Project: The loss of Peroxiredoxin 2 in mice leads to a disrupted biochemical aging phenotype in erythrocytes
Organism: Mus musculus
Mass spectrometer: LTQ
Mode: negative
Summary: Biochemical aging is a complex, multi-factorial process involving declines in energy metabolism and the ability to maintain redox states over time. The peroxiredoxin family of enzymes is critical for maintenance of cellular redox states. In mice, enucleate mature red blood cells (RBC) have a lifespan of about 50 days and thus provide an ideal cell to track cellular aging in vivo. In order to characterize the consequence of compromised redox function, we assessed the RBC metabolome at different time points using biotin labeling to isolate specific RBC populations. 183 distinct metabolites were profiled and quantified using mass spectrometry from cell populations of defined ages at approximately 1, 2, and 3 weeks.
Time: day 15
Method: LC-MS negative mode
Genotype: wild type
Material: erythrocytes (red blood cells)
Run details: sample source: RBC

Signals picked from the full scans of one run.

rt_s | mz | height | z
219 | 502.3 | 1.3e3 | -
219 | 286.9 | 1.2e3 | -
219 | 234.2 | 1.2e3 | -
219 | 303.3 | 1.1e3 | -
219 | 365.2 | 1.0e3 | -
220 | 267.3 | 1.5e3 | -
220 | 484.7 | 1.4e3 | -
220 | 311.2 | 1.3e3 | -
220 | 586.2 | 1.2e3 | -
220 | 428.6 | 9.9e2 | -
220 | 144.3 | 5.2e3 | -
221 | 325.1 | 2.7e3 | -
221 | 400.9 | 1.6e3 | -
221 | 524.2 | 1.6e3 | -
221 | 373.5 | 1.4e3 | -
221 | 246.9 | 1.3e3 | -
221 | 392.5 | 1.2e3 | -
221 | 474.2 | 1.1e3 | -
221 | 516.3 | 1.1e3 | -
221 | 216.2 | 1.0e3 | -
221 | 378.8 | 1.0e3 | -
221 | 506.0 | 2.2e3 | -
221 | 538.3 | 9.3e2 | -
222 | 432.2 | 1.3e3 | -
222 | 471.6 | 1.1e3 | -
222 | 367.6 | 1.0e3 | -
222 | 540.2 | 9.4e2 | -
222 | 201.1 | 3.0e3 | -
222 | 309.0 | 1.4e3 | -
222 | 298.3 | 1.1e3 | -
222 | 419.0 | 1.1e3 | -
222 | 350.0 | 9.7e2 | -
223 | 265.1 | 1.3e3 | -
223 | 572.0 | 1.1e3 | 1
223 | 472.5 | 1.0e3 | -
223 | 513.6 | 9.4e2 | -
224 | 440.3 | 2.2e3 | 1
224 | 466.9 | 1.0e3 | -
224 | 342.5 | 9.5e2 | -
224 | 344.6 | 9.4e2 | -
224 | 350.6 | 1.8e3 | -
224 | 266.8 | 1.8e3 | -
224 | 156.4 | 1.7e3 | -
224 | 429.1 | 1.2e3 | -
224 | 412.3 | 1.1e3 | -
224 | 327.0 | 9.5e2 | -
224 | 472.1 | 9.3e2 | -
224 | 386.4 | 1.1e3 | -
224 | 516.9 | 1.1e3 | -
225 | 418.0 | 2.1e3 | -
225 | 345.2 | 1.3e3 | -
225 | 210.1 | 1.6e3 | -
225 | 462.6 | 9.6e2 | -
226 | 293.1 | 1.1e3 | -
226 | 484.1 | 1.1e3 | -
226 | 446.4 | 1.1e3 | -
226 | 521.7 | 1.0e3 | -
226 | 514.3 | 9.3e2 | -
226 | 409.9 | 1.1e3 | -
226 | 235.1 | 9.9e2 | -
227 | 502.4 | 1.3e3 | -
227 | 366.7 | 9.8e2 | -
227 | 484.6 | 1.3e3 | -
227 | 481.4 | 1.1e3 | -
227 | 326.6 | 1.0e3 | -
228 | 456.6 | 1.5e3 | -
228 | 370.8 | 1.2e3 | -
228 | 218.2 | 1.1e3 | -
228 | 519.5 | 9.6e2 | -
228 | 228.2 | 3.4e3 | -
228 | 301.0 | 2.8e3 | -
228 | 540.4 | 1.1e3 | -
228 | 391.2 | 1.1e3 | -
228 | 400.2 | 9.7e2 | -
229 | 390.3 | 1.5e3 | -
229 | 512.1 | 1.3e3 | -
229 | 523.9 | 1.2e3 | -
229 | 555.1 | 1.2e3 | 1
229 | 376.4 | 1.1e3 | -
229 | 418.8 | 2.2e3 | -
229 | 454.3 | 1.4e3 | -
229 | 329.7 | 1.3e3 | -
229 | 388.0 | 1.3e3 | -
229 | 479.4 | 1.1e3 | -
229 | 356.0 | 1.1e3 | -
229 | 281.2 | 1.2e4 | 1
229 | 204.2 | 1.9e3 | -
229 | 271.3 | 1.9e3 | -
229 | 500.3 | 1.5e3 | -
229 | 350.0 | 1.3e3 | -
229 | 590.0 | 1.2e3 | -
229 | 363.3 | 9.3e2 | -
230 | 316.6 | 2.3e3 | -
230 | 313.2 | 1.5e3 | -
230 | 434.6 | 1.3e3 | -
230 | 380.2 | 1.2e3 | -
230 | 522.1 | 1.1e3 | -
230 | 449.1 | 1.0e3 | -
230 | 266.2 | 1.4e3 | -
230 | 546.1 | 1.2e3 | -
230 | 274.1 | 1.0e3 | -
230 | 395.0 | 9.8e2 | -
230 | 777.3 | 9.6e2 | -
231 | 249.2 | 2.0e3 | -
231 | 386.8 | 1.3e3 | -
231 | 456.1 | 1.3e3 | -
231 | 310.3 | 1.1e3 | -
231 | 501.2 | 1.0e3 | -
231 | 403.0 | 2.0e3 | -
231 | 314.1 | 1.2e3 | -
231 | 433.9 | 1.1e3 | -
231 | 399.2 | 1.0e3 | -
231 | 467.9 | 1.0e3 | -
232 | 120.3 | 2.7e3 | -
232 | 160.2 | 1.8e3 | -
232 | 314.4 | 1.3e3 | -
232 | 568.0 | 1.2e3 | -
232 | 308.7 | 1.2e3 | -
232 | 462.1 | 1.2e3 | -
232 | 412.5 | 1.0e3 | -
232 | 530.2 | 9.4e2 | -
232 | 313.2 | 2.9e3 | -
232 | 345.4 | 1.7e3 | -
232 | 376.8 | 1.0e3 | -
233 | 405.4 | 1.4e3 | -
233 | 384.3 | 1.1e3 | -
233 | 286.6 | 1.7e3 | -
233 | 156.2 | 1.7e3 | -
233 | 264.3 | 1.6e3 | -
233 | 561.5 | 1.1e3 | -
234 | 250.2 | 1.6e3 | -
234 | 378.6 | 1.2e3 | 1
234 | 309.1 | 1.1e3 | -
234 | 345.0 | 1.1e3 | -
234 | 539.1 | 1.1e3 | -
234 | 437.1 | 1.1e3 | -
234 | 433.0 | 1.1e3 | -
234 | 216.2 | 1.0e3 | -
234 | 397.9 | 1.0e3 | -
234 | 312.8 | 4.2e3 | -
234 | 333.6 | 2.9e3 | -
234 | 342.2 | 1.0e3 | -
235 | 328.7 | 2.0e3 | -
235 | 442.5 | 9.4e2 | -
235 | 316.9 | 2.9e3 | -
235 | 258.6 | 1.3e3 | -
235 | 562.1 | 9.5e2 | -
235 | 315.0 | 9.5e2 | -
236 | 272.9 | 1.7e3 | -
236 | 396.0 | 1.3e3 | -
236 | 461.6 | 1.3e3 | -
236 | 429.2 | 1.2e3 | -
236 | 286.4 | 1.2e3 | -
236 | 174.2 | 1.8e3 | -
236 | 603.2 | 1.1e3 | -
236 | 372.3 | 1.1e3 | -
236 | 394.6 | 1.0e3 | -
236 | 439.3 | 1.0e3 | -
237 | 414.0 | 1.7e3 | -
237 | 559.9 | 1.6e3 | -
237 | 350.4 | 1.5e3 | -
237 | 500.7 | 1.1e3 | -
237 | 614.7 | 9.5e2 | -
237 | 342.5 | 1.1e3 | -
237 | 407.8 | 1.1e3 | -
237 | 370.5 | 1.1e3 | -
237 | 449.7 | 9.8e2 | -
238 | 348.8 | 1.3e3 | -
238 | 489.6 | 1.0e3 | -
238 | 326.7 | 9.8e2 | -
238 | 202.3 | 2.6e3 | -
238 | 601.6 | 1.2e3 | -
238 | 540.1 | 1.1e3 | -
238 | 424.7 | 1.0e3 | -
238 | 321.7 | 9.6e2 | -
238 | 335.5 | 9.3e2 | -
239 | 242.3 | 1.1e4 | -
239 | 428.1 | 1.5e3 | -
239 | 659.5 | 1.1e3 | -
239 | 228.2 | 3.8e3 | -
239 | 298.2 | 1.8e3 | -
239 | 303.5 | 1.7e3 | -
239 | 448.1 | 1.3e3 | -
239 | 434.4 | 1.2e3 | -
239 | 468.1 | 1.1e3 | 1
239 | 564.7 | 1.1e3 | -
239 | 301.0 | 1.0e3 | -
239 | 266.2 | 1.0e3 | -
240 | 350.8 | 1.7e3 | -
240 | 456.6 | 1.7e3 | -
240 | 370.8 | 1.6e3 | -
240 | 443.5 | 1.6e3 | -
240 | 478.0 | 2.7e3 | -
240 | 257.2 | 1.9e3 | -
240 | 237.0 | 1.7e3 | -
240 | 341.2 | 1.6e3 | -
240 | 416.7 | 1.4e3 | -
240 | 518.0 | 1.2e3 | -
240 | 327.3 | 1.1e3 | -
240 | 110.3 | 9.5e2 | -
